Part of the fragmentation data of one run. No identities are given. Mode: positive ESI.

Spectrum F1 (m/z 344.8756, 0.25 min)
[53.935] 56
[80.948] 122
[82.945] 184
[90.977] 74
[95.129] 73
[96.922] 629
[98.919] 699
[112.896] 999
[116.891] 90
[154.896] 81
[189.808] 83
[199.138] 77
[243.775] 93
[290.264] 86

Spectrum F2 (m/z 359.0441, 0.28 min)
[62.982] 92
[132.003] 97
[134.019] 52
[138.053] 47
[199.991] 199
[204.024] 129
[226.006] 44
[255.033] 85
[257.049] 84
[269.048] 539
[287.059] 156
[301.038] 138
[315.054] 51
[359.044] 999

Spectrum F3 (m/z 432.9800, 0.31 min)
[76.990] 22
[80.948] 573
[82.945] 269
[91.911] 24
[112.896] 27
[120.934] 26
[138.907] 34
[140.817] 27
[140.904] 47
[198.862] 60
[359.045] 40
[396.999] 999
[398.000] 97

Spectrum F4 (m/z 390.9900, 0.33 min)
[51.050] 14
[68.039] 14
[80.948] 21
[96.922] 115
[98.919] 89
[132.003] 26
[291.972] 19
[300.995] 220
[319.004] 20
[390.989] 999

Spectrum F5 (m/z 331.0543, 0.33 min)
[56.965] 155
[125.107] 35
[142.017] 28
[164.023] 49
[172.028] 35
[199.075] 109
[201.055] 34
[225.055] 186
[243.065] 202
[261.076] 38
[269.045] 122
[287.055] 306
[305.065] 90
[331.053] 999

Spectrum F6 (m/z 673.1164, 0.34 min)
[132.003] 34
[199.990] 71
[203.077] 43
[204.024] 93
[247.067] 38
[255.033] 27
[279.056] 50
[315.080] 489
[316.082] 22
[337.062] 999
[338.065] 51
[359.044] 22
[381.026] 314
[673.115] 31

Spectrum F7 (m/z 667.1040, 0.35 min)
[182.042] 20
[315.079] 689
[316.083] 33
[331.018] 19
[331.053] 124
[353.036] 26
[375.013] 999
[376.015] 53

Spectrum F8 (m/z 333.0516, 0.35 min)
[56.965] 154
[72.960] 51
[164.023] 30
[200.078] 24
[225.055] 73
[226.058] 137
[243.066] 73
[244.067] 110
[270.047] 117
[287.055] 55
[288.058] 223
[289.056] 69
[306.068] 69
[333.053] 999

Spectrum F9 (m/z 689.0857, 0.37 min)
[163.168] 12
[182.042] 22
[257.074] 16
[295.031] 12
[315.079] 999
[316.082] 49
[337.061] 56
[353.036] 543
[354.038] 19
[379.874] 12
[382.129] 11
[396.997] 171
[445.456] 11
[495.127] 11

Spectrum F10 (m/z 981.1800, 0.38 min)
[91.912] 119
[251.208] 36
[315.080] 999
[316.083] 41
[353.035] 274
[396.993] 148
[689.082] 40

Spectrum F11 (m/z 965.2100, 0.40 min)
[91.912] 135
[169.968] 59
[199.992] 64
[203.077] 81
[209.022] 57
[246.211] 63
[315.080] 782
[316.083] 67
[337.063] 999
[359.086] 67
[381.027] 242

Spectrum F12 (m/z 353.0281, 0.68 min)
[96.957] 322
[183.989] 96
[265.047] 129
[309.037] 94
[353.028] 999

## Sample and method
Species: Homo sapiens
Mass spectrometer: Q Exactive
Clinical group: sleep deprivation
Sampling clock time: 11:15
Extract: methanol-water (4:1)
Material: blood plasma
Time: Visit1
Method: C18 positive mode Q Exactive
Data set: ONR Primary - Human-Plasma
Repository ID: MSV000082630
